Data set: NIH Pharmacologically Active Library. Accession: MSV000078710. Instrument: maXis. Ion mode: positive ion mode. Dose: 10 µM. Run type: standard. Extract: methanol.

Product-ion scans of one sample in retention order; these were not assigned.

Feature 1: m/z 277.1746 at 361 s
123.1252 325 / 128.0703 306
129.0713 380 / 133.0989 355
144.1055 319 / 157.1021 288
161.0930 349 / 161.9589 319
167.0517 294 / 179.1031 999
219.1357 472 / 220.0071 331
234.9397 288 / 235.1654 545

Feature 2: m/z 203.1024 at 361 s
102.9244 495 / 103.0530 851
105.0706 475 / 122.0662 465
124.0833 465 / 127.0564 999
131.0471 524 / 133.0984 544
143.0847 860 / 145.0649 752
146.0715 761 / 147.0787 742
156.0784 485 / 161.0966 851

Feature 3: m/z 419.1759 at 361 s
69.0545 343 / 89.0246 349
102.0940 374 / 168.9685 325
171.0967 306 / 185.0570 325
215.1801 325 / 220.9970 405
250.9296 325 / 255.1723 325
262.9730 325 / 268.9683 294
330.0224 362 / 419.1819 999

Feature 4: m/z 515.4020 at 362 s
89.0039 166 / 90.8631 174
115.0193 329 / 143.0159 999
145.1034 155 / 161.0255 222
216.9854 207 / 241.0560 174
305.2803 196 / 324.9043 189
339.0505 159 / 382.1687 200
403.2115 170 / 477.2231 200

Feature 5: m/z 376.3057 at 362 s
95.9859 253 / 102.0538 347
102.0897 470 / 119.0362 311
123.1151 999 / 128.1039 259
128.9795 253 / 148.1073 264
202.1064 500 / 302.2035 840
311.2909 887 / 368.3500 629
368.8893 364 / 369.3477 317

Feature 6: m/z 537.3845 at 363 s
145.0555 739 / 162.9761 739
177.0868 629 / 193.0699 602
216.9003 616 / 229.1094 657
237.9695 671 / 262.0893 698
305.0439 602 / 321.9261 793
370.2208 602 / 444.5106 999
497.2518 643 / 535.3384 616

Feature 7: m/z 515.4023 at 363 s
115.0224 369 / 121.0621 456
143.0165 999 / 145.0171 534
146.0568 543 / 161.0261 427
167.2163 369 / 184.9839 398
219.0838 427 / 282.8061 553
292.1674 398 / 405.1418 417
424.2762 388 / 430.5183 582

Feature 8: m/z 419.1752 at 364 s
123.1162 999 / 126.9688 438
145.0986 671 / 147.0761 575
159.1066 465 / 189.1106 684
198.0577 547 / 203.0184 465
254.8608 506 / 254.9816 506
273.1464 561 / 321.1445 671
323.1630 452 / 338.8490 452

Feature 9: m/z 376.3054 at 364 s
105.9263 519 / 115.8953 596
123.1177 941 / 128.1104 500
151.1080 547 / 162.0703 442
185.1870 461 / 202.1135 480
211.0136 442 / 249.8747 577
302.1848 730 / 311.2931 999
317.1692 461 / 368.3520 903

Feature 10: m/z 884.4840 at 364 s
234.9914 350 / 365.1334 441
396.3800 433 / 430.0807 350
491.9621 366 / 528.7920 316
537.3963 999 / 538.3824 583
539.3873 549 / 541.0646 508
554.7712 458 / 633.7729 441
675.0770 466 / 831.7822 433

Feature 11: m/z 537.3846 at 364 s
177.0869 98 / 187.8702 104
205.9701 126 / 281.1650 230
283.2684 100 / 310.9368 100
339.3110 96 / 341.9118 102
369.2047 139 / 375.3244 119
398.8608 106 / 400.8668 115
535.3025 119 / 537.3920 999

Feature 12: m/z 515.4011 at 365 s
104.9993 219 / 137.1244 257
143.0160 999 / 144.0242 224
155.0457 219 / 161.0320 209
216.0746 166 / 258.0644 205
301.1354 281 / 325.0947 190
337.0928 200 / 340.3401 181
434.1647 181 / 476.1891 205

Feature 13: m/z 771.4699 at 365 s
287.1542 74 / 296.8815 74
375.2010 74 / 391.1860 74
436.1909 81 / 505.9984 86
507.2617 84 / 524.2800 86
599.3782 74 / 641.9521 84
665.2003 88 / 685.3713 193
686.3671 79 / 771.4796 999

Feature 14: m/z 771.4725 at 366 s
133.0828 49 / 170.0804 72
200.1079 53 / 282.9737 66
287.1575 57 / 303.1524 64
324.1407 48 / 331.1719 47
387.3654 63 / 434.2850 57
477.8197 53 / 686.3898 51
768.2250 48 / 771.4786 999

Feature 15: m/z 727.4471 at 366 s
160.1327 47 / 162.9229 44
200.0955 46 / 257.1475 55
276.8333 45 / 277.2375 46
287.1486 57 / 331.3545 51
348.1747 46 / 463.2758 53
479.2517 49 / 540.0654 53
641.3446 68 / 727.4529 999

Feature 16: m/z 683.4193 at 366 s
154.0757 644 / 184.1080 483
186.0838 494 / 215.0956 473
216.0980 483 / 221.0800 580
243.1219 623 / 267.7621 677
302.1483 526 / 327.8314 537
331.1851 516 / 597.3163 999
599.3267 559 / 599.3684 601

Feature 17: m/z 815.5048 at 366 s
112.0452 120 / 151.9705 107
297.8871 132 / 329.1048 127
335.1296 122 / 407.8871 107
511.0343 137 / 514.7079 107
537.3888 999 / 538.3979 629
539.3969 192 / 562.3781 110
701.0875 112 / 815.5035 667

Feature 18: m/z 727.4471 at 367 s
111.0399 32 / 128.9930 33
155.0728 34 / 161.1163 42
171.0550 32 / 199.0860 62
257.1345 37 / 287.1350 71
364.9089 32 / 404.2408 34
460.8389 37 / 641.3519 54
643.6873 33 / 727.4578 999

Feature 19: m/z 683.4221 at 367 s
133.0643 50 / 139.0820 43
199.0969 39 / 225.0095 43
243.1259 41 / 271.1424 65
327.0819 41 / 406.1660 58
419.2224 62 / 597.3131 90
597.3195 106 / 598.3340 124
681.8632 41 / 683.4319 999

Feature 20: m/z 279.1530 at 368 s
121.0282 137 / 149.0228 999
150.0258 116

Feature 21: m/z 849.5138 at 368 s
261.0398 403 / 335.1242 440
336.1248 458 / 344.0272 403
350.0971 422 / 354.8353 467
355.2216 422 / 360.8746 403
483.2377 412 / 537.3902 999
538.4054 568 / 569.1616 504
585.2380 458 / 808.0123 724

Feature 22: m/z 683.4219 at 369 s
100.0888 472 / 133.0667 581
155.0677 845 / 185.1030 481
220.9319 527 / 243.1171 481
259.1268 500 / 273.1299 481
287.1472 481 / 409.9673 500
458.5475 536 / 463.2264 999
532.1292 509 / 598.3420 554

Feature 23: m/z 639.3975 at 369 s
112.0536 38 / 185.0773 30
199.0946 39 / 243.1155 28
279.0470 35 / 297.0598 45
301.1439 69 / 347.1650 27
361.1907 50 / 444.9428 28
553.2936 104 / 554.2954 39
567.3155 27 / 639.4060 999

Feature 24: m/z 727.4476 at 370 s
131.0835 494 / 301.1392 999
307.0599 648 / 330.7965 538
331.2057 516 / 348.7838 505
385.1901 505 / 441.9627 483
453.2328 494 / 506.8221 637
531.5646 527 / 653.3280 538
675.6821 527 / 685.4310 505

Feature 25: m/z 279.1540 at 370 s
121.0276 170 / 149.0227 999
150.0272 116

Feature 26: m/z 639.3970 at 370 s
99.8958 28 / 139.0798 26
171.1384 31 / 199.1027 86
243.1199 47 / 259.0020 27
315.0707 39 / 391.2002 34
460.9204 28 / 513.2661 32
519.5190 27 / 531.4960 28
553.2967 87 / 639.4064 999

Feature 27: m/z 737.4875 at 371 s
221.0888 622 / 230.9328 720
242.9510 638 / 248.9441 688
257.0963 803 / 306.0877 704
315.1025 803 / 337.2462 999
385.1549 720 / 414.0887 720
431.1505 573 / 458.7693 655
523.2594 622 / 601.3677 753

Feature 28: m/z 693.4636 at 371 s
218.2097 36 / 234.9856 41
257.0645 38 / 282.8765 36
301.1296 69 / 303.1974 46
355.0605 37 / 403.1573 48
413.2384 40 / 419.1871 119
447.1710 36 / 639.4177 38
673.4647 50 / 693.4730 999

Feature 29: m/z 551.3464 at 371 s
102.0960 73 / 111.0404 113
140.0839 119 / 156.0727 78
172.0727 70 / 174.0907 70
199.0952 163 / 212.1602 74
225.0007 71 / 259.1093 124
313.1782 120 / 314.1885 74
465.2423 175 / 551.3523 999

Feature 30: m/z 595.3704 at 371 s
142.0588 37 / 155.0687 39
156.0799 36 / 199.0872 26
215.0936 38 / 230.1060 24
243.1184 24 / 259.1143 27
271.1488 30 / 347.1705 22
469.2495 31 / 509.2708 101
511.3275 26 / 595.3777 999

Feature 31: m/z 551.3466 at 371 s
74.9288 43 / 115.9554 42
134.0168 56 / 155.0712 66
184.1162 64 / 199.0934 46
201.0721 44 / 215.0866 80
287.1525 72 / 313.1748 113
317.1660 48 / 320.1577 58
465.2484 87 / 551.3530 999

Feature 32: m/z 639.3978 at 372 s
200.1005 96 / 216.9797 78
229.1097 102 / 230.1140 90
287.1592 141 / 288.1569 92
347.1638 85 / 355.0871 90
363.2673 87 / 377.6766 89
419.1737 78 / 539.3998 90
552.6033 96 / 639.4065 999

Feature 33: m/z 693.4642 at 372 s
216.8976 771 / 224.0643 999
268.0847 736 / 297.0565 789
301.1541 824 / 331.1301 789
339.2268 859 / 380.9871 719
409.1625 754 / 438.1429 736
447.2892 859 / 567.3406 771
612.3168 771 / 663.4973 806

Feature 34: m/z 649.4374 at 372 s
107.0808 40 / 241.0470 38
350.9435 48 / 368.9012 43
386.1913 43 / 402.1033 38
403.1600 43 / 411.1458 38
416.1654 38 / 431.2749 36
567.2220 38 / 570.7686 37
599.2810 38 / 649.4452 999

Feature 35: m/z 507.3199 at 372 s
155.0664 881 / 156.0710 552
195.9236 588 / 216.0864 564
232.0868 599 / 232.9457 635
243.1056 635 / 259.1207 623
278.1763 694 / 289.2899 682
340.3165 881 / 421.2159 999
446.3636 623 / 465.3327 564

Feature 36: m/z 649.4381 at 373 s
52.0099 35 / 128.0636 44
217.0532 35 / 238.9965 43
302.1348 34 / 389.2288 37
404.0976 46 / 418.4915 43
452.2451 35 / 520.8726 37
537.3826 73 / 597.2707 35
598.5507 38 / 649.4470 999

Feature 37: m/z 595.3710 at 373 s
139.0190 105 / 144.9671 105
171.0658 101 / 198.9695 94
243.1223 264 / 375.2400 94
385.1674 90 / 392.3451 105
404.8462 105 / 465.2901 100
509.2816 101 / 559.1877 113
592.8766 101 / 595.3771 999

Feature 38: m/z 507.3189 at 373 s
90.9411 301 / 111.0405 295
127.0376 415 / 155.0681 481
171.0609 289 / 171.1256 325
200.1081 415 / 287.1425 301
319.1828 349 / 374.6888 307
386.7549 301 / 421.2183 999
504.2900 295 / 505.3302 427

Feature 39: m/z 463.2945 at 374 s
56.0010 86 / 128.0456 125
155.0012 86 / 173.1337 86
186.0958 86 / 263.8812 88
337.3198 130 / 377.1944 189
385.1869 90 / 397.1696 86
404.1016 107 / 405.2147 86
419.1799 103 / 463.3003 999

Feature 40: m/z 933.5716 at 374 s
78.0499 136 / 129.0566 117
285.0995 115 / 395.2244 159
408.2534 136 / 419.1859 274
420.1844 190 / 482.1717 110
520.7908 112 / 529.6492 117
537.3906 999 / 538.3904 370
539.4017 213 / 785.9027 105

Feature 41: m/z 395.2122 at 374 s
119.0794 257 / 122.0893 141
145.1107 141 / 159.1122 158
181.0662 147 / 206.1015 152
274.8895 155 / 293.1521 999
294.1545 520 / 295.1521 144
295.2068 174 / 310.1511 141
367.2514 158 / 395.2143 728

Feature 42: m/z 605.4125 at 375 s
100.1327 658 / 240.9388 658
285.1105 552 / 296.8369 541
315.1884 834 / 316.2060 999
377.1660 599 / 380.6918 529
381.3717 529 / 395.2159 776
437.2143 811 / 451.6776 705
500.4395 576 / 523.7970 552

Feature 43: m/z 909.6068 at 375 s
293.1505 149 / 395.2181 999
396.2216 375 / 537.3915 59

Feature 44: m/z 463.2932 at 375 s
127.0384 396 / 133.9798 405
144.0433 405 / 156.0759 446
160.0244 429 / 162.9712 396
214.1712 512 / 220.1547 438
221.1155 396 / 243.1218 388
315.8380 396 / 328.0909 405
337.1567 578 / 377.1895 999

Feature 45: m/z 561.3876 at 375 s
101.9312 856 / 237.9052 745
250.0540 745 / 250.8383 904
261.1398 793 / 276.9791 793
277.1149 808 / 295.0085 824
308.6772 761 / 317.7723 761
363.3521 745 / 374.2570 761
377.2047 856 / 559.3825 999

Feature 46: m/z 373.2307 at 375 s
130.0731 218 / 131.0856 272
143.0856 385 / 144.0884 363
155.0862 261 / 157.1067 283
159.1173 999 / 160.1212 229
185.1313 662 / 193.0921 210
211.1092 191 / 225.1639 248
226.1606 205 / 316.1847 245

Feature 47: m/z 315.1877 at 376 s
114.0089 435 / 126.9442 786
144.9600 462 / 156.0759 999
160.9952 444 / 167.0774 500
180.9819 490 / 198.9864 777
234.9842 435 / 235.0019 444
250.1579 444 / 275.1502 435
295.1520 481 / 312.1593 472

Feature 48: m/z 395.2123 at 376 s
144.0863 164 / 145.1035 156
147.1003 160 / 158.9310 152
162.9864 190 / 173.1309 160
198.1278 177 / 206.0929 160
275.9894 160 / 278.1214 274
280.1282 190 / 293.1521 999
294.1636 510 / 327.8134 156

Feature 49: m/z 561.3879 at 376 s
132.0332 39 / 171.0655 54
186.8947 40 / 188.0175 50
287.1170 45 / 310.7929 40
314.7317 41 / 368.1330 53
383.9843 42 / 388.7965 44
415.1629 43 / 446.2456 40
517.5385 40 / 561.3959 999

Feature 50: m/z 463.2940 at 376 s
95.0483 742 / 98.0345 886
127.0384 838 / 141.0515 870
156.0833 709 / 183.9352 870
186.0902 806 / 199.0933 742
215.0868 902 / 306.8300 854
338.1717 951 / 377.1953 999
385.8274 886 / 396.2772 951

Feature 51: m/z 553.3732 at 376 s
142.0627 193 / 171.0555 172
203.0241 172 / 218.0834 215
244.2154 200 / 259.1142 186
268.9489 208 / 277.1745 172
313.1828 330 / 355.3345 168
388.2238 197 / 416.7176 211
551.3560 999 / 553.3691 330

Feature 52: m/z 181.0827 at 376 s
107.0486 999 / 120.0394 460
132.9015 382 / 177.0022 509

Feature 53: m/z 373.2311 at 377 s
102.0860 628 / 106.0698 828
121.1038 585 / 138.1261 771
144.0902 956 / 145.0484 714
146.9628 999 / 150.1187 571
157.0954 657 / 159.1156 685
179.0737 599 / 185.1304 742
195.0136 785 / 299.9863 657

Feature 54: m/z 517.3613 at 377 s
104.9999 37 / 108.0282 43
115.0201 93 / 143.0148 230
144.0241 35 / 145.0151 33
206.9509 34 / 225.0484 37
254.9243 37 / 334.2046 34
349.1840 41 / 350.1823 53
453.8118 39 / 517.3678 999

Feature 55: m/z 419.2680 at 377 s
148.0699 193 / 149.0257 185
165.1534 201 / 186.1254 176
261.0496 193 / 267.1499 189
292.1300 210 / 293.1328 361
304.9361 201 / 357.2503 239
384.7254 201 / 394.2865 185
409.2265 197 / 419.2710 999

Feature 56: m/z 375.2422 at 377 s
105.0555 519 / 123.1140 539
124.1209 490 / 130.0736 509
131.0835 330 / 158.0664 410
158.0914 370 / 192.0893 440
225.1648 440 / 231.9077 370
291.0764 460 / 311.2944 470
370.3525 410 / 375.2477 999

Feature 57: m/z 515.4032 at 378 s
105.0005 257 / 115.0185 666
116.0260 272 / 132.0421 282
143.0142 999 / 145.0195 267
161.0322 752 / 193.1251 232
197.1092 242 / 257.1026 242
333.2300 252 / 357.2314 267
359.0621 278 / 414.9395 252

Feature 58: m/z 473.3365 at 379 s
106.0656 61 / 138.0208 60
153.9668 56 / 257.2271 72
284.8481 60 / 285.1270 56
307.1715 57 / 321.2194 56
351.7041 67 / 414.3721 67
417.4123 57 / 429.2719 61
444.4978 68 / 473.3433 999

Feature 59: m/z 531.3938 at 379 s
104.9973 999 / 132.9932 374
143.0138 726 / 163.1489 352
173.0836 309 / 184.1321 273
207.9312 316 / 241.1672 424
274.1011 374 / 291.1782 323
385.1659 273 / 403.1891 273
404.1768 381 / 412.2962 309

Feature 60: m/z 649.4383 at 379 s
135.0023 105 / 203.1772 122
212.1050 79 / 216.0949 79
301.1455 100 / 359.2544 81
367.2129 85 / 414.8342 94
433.4015 98 / 441.3000 79
537.3743 179 / 594.0343 105
646.6752 90 / 649.4436 999

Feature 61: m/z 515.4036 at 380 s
104.9973 319 / 115.0221 454
143.0161 999 / 144.0195 192
145.0139 192 / 159.1319 233
167.0646 192 / 175.1402 221
266.1686 221 / 269.7296 246
273.7259 274 / 372.1807 209
375.0893 201 / 513.4128 225

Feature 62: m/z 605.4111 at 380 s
112.0452 69 / 123.1163 72
159.0616 83 / 261.1720 82
292.9511 67 / 308.7436 72
321.2447 69 / 323.2241 79
353.1543 71 / 476.3195 69
527.8683 87 / 537.3837 115
538.3923 69 / 605.4201 999

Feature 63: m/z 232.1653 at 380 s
91.0530 161 / 152.0957 158
158.1016 156 / 162.0969 248
163.9688 183 / 164.8876 180
173.1150 164 / 184.1071 161
200.1119 164 / 201.1116 453
202.1227 726 / 216.1381 999
217.1457 868 / 232.1677 922

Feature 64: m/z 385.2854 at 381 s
116.1033 677 / 118.8865 762
120.0940 677 / 152.0663 846
158.9762 677 / 174.9664 999
177.1134 677 / 209.0063 931
217.1084 728 / 311.3125 677
312.2966 796 / 337.2093 914
341.1320 813 / 369.3599 728

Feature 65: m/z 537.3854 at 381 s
127.0363 694 / 144.9623 999
146.0860 494 / 161.1041 505
161.9313 600 / 216.1217 505
280.9320 578 / 318.9411 484
355.1962 505 / 416.8279 484
454.2919 484 / 520.9727 494
521.3044 494 / 525.7537 515

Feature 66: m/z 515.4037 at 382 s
115.0208 352 / 133.0334 144
143.0142 999 / 144.0220 138
158.1018 160 / 161.0221 160
177.1110 132 / 184.1568 132
243.9390 121 / 368.3565 121
392.8855 158 / 435.2276 129
455.9097 155 / 478.4902 135

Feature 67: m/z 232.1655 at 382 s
58.0845 143 / 76.0251 162
94.0671 140 / 132.0815 138
147.1271 154 / 158.0918 135
159.1245 138 / 160.0826 173
174.0934 176 / 181.0182 140
201.1259 193 / 202.1228 308
216.1367 999 / 217.1470 663

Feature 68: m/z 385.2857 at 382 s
100.9451 111 / 143.0967 126
167.0159 136 / 169.0917 109
217.0972 128 / 228.1107 138
234.9979 111 / 253.0122 106
316.2086 116 / 322.2269 153
323.7185 116 / 361.3937 118
370.9457 113 / 385.2911 999

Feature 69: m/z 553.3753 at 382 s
95.0057 325 / 199.1380 340
223.1835 333 / 243.1687 424
258.1447 333 / 263.2060 356
272.1609 439 / 286.9421 386
289.1886 424 / 313.1800 999
314.0793 401 / 341.3236 379
425.3765 356 / 551.3593 833

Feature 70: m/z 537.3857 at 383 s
65.9978 80 / 112.9911 71
124.9896 79 / 127.9870 76
144.9627 77 / 154.1128 85
185.0952 76 / 234.9917 77
237.1507 74 / 243.1654 74
377.9668 88 / 456.3132 73
456.7130 88 / 537.3920 999

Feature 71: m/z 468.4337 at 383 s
102.0911 178 / 123.1148 82
124.1166 42 / 128.1074 58
184.1675 129 / 311.2927 817
312.2937 206 / 313.2891 51
328.3210 185 / 329.3187 78
368.3494 999 / 369.3548 240
370.3510 56 / 468.4378 209

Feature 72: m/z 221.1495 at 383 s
67.0155 589 / 91.0512 494
105.0657 515 / 117.0619 505
121.0995 536 / 130.0692 494
132.0768 515 / 138.0737 589
143.0776 484 / 145.0998 536
153.0901 778 / 161.1267 526
163.1094 999 / 165.1663 568

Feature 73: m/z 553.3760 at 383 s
102.0878 101 / 115.0421 105
123.1162 138 / 233.0471 93
235.0283 142 / 235.0474 93
256.9371 93 / 278.1332 95
283.2618 512 / 313.1799 144
314.1762 105 / 340.3167 999
341.3201 153 / 551.3546 95

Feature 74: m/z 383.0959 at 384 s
116.1097 273 / 121.0264 705
124.9907 654 / 126.9890 288
133.0693 278 / 138.9939 500
140.9896 999 / 143.0000 402
144.0012 283 / 192.8072 293
233.0339 685 / 234.0363 639
235.0300 500 / 265.0201 314

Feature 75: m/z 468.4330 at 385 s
102.0916 141 / 123.1164 75
138.9925 45 / 198.2054 40
311.2920 999 / 312.2967 290
328.3206 115 / 329.3230 52
368.3487 893 / 369.3565 443
370.3525 42 / 468.4393 130

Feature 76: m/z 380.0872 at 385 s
79.9301 187 / 121.0291 417
124.9902 364 / 138.9957 999
139.9954 194 / 140.9913 413
143.0002 611 / 161.0078 215
184.0889 194 / 232.9637 173
233.0352 533 / 233.9886 180
234.0478 318 / 357.0171 201

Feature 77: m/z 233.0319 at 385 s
85.9768 271 / 95.0909 348
105.0718 322 / 121.0284 580
122.0317 271 / 134.0673 284
138.9958 999 / 140.9864 483
144.0815 232 / 152.0589 258
161.1088 309 / 175.0795 284
177.1000 251 / 216.1418 335

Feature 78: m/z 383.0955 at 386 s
112.9974 533 / 121.0359 488
133.0691 599 / 136.1124 566
138.9921 533 / 140.9938 566
143.0005 799 / 167.1289 633
184.1080 544 / 232.8788 555
233.0366 500 / 235.0368 999
323.2348 511 / 341.0474 588

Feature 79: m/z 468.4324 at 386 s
95.0929 77 / 101.9634 81
102.0911 262 / 123.1185 72
140.9948 106 / 186.9573 73
311.2951 999 / 312.2996 301
328.3189 237 / 329.3155 99
349.6954 76 / 368.3535 817
369.3544 153 / 468.4360 244

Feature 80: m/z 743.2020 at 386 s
123.1119 166 / 132.9382 182
226.9516 162 / 235.0342 194
244.1128 190 / 257.0327 170
383.0995 999 / 384.0971 392
385.1006 364 / 401.1285 324
554.3169 239 / 590.6487 182
596.3414 182 / 694.3737 178

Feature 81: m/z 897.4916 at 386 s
149.0598 64 / 250.1831 46
331.9345 48 / 355.1882 45
362.8514 44 / 537.2919 49
537.3904 999 / 537.4683 59
537.6837 45 / 538.3138 41
538.3889 342 / 539.3909 150
540.3926 72 / 546.9794 45

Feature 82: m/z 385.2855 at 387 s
109.1067 116 / 143.9024 71
189.0013 81 / 192.1833 71
198.8654 75 / 211.1353 97
218.1716 81 / 221.0267 86
289.8791 103 / 301.7298 75
318.7203 84 / 357.1866 84
368.1827 101 / 385.2900 999

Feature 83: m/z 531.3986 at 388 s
98.1055 372 / 104.9996 999
121.0994 294 / 142.9442 418
145.0125 320 / 161.0862 313
227.1285 340 / 234.9864 340
238.8702 287 / 245.1214 333
246.1915 333 / 255.1184 307
321.2340 274 / 366.2794 287

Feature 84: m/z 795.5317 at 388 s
116.0797 680 / 234.9854 722
237.1445 583 / 282.1473 513
338.9445 652 / 367.1637 749
368.3546 652 / 412.8505 583
494.4024 777 / 508.3562 624
509.2631 569 / 511.8356 513
537.3936 999 / 587.6342 527

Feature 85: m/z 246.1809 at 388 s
189.1115 41 / 201.1147 42
214.1204 70 / 215.1274 150
216.1372 193 / 217.1385 83
221.1022 50 / 230.1537 999
231.1601 538 / 246.1846 875

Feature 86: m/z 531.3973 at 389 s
104.9989 999 / 107.0025 159
115.0229 187 / 143.0105 167
177.0233 167 / 185.0138 171
234.9884 179 / 246.1806 194
283.1210 206 / 285.1743 171
309.2194 183 / 310.1978 214
351.0217 190 / 395.0143 163

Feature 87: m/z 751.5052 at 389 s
135.0833 217 / 301.1285 266
335.1588 192 / 354.0862 180
430.2089 192 / 461.2411 156
501.0809 184 / 537.3903 201
543.4009 176 / 684.4130 160
708.4904 151 / 709.3859 151
748.3516 205 / 751.5074 999

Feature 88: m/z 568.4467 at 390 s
102.0914 196 / 123.1151 189
128.1087 84 / 311.2928 839
312.2971 137 / 313.3034 55
328.3193 69 / 368.3506 999
369.3535 336 / 370.3525 70
394.3674 74 / 450.4280 48

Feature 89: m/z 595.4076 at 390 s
70.8860 262 / 112.0496 305
199.1660 292 / 216.9887 238
219.9099 250 / 239.0950 262
309.2001 999 / 310.2154 268
375.1937 329 / 429.1697 323
507.3250 347 / 537.4096 469
538.3848 299 / 593.3226 244

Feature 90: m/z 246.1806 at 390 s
110.9755 136 / 146.9195 218
148.1113 136 / 161.9971 158
164.0428 133 / 170.9382 180
214.1041 152 / 214.1152 130
215.1371 164 / 216.1361 215
230.1544 999 / 231.1581 275
240.8031 152 / 246.1836 948

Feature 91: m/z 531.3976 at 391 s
58.9295 260 / 97.1008 229
104.9981 999 / 105.0273 280
106.0022 301 / 110.1029 240
115.0198 387 / 129.0363 229
143.0231 464 / 180.9887 255
309.2046 362 / 329.1665 260
372.1580 250 / 385.1721 321
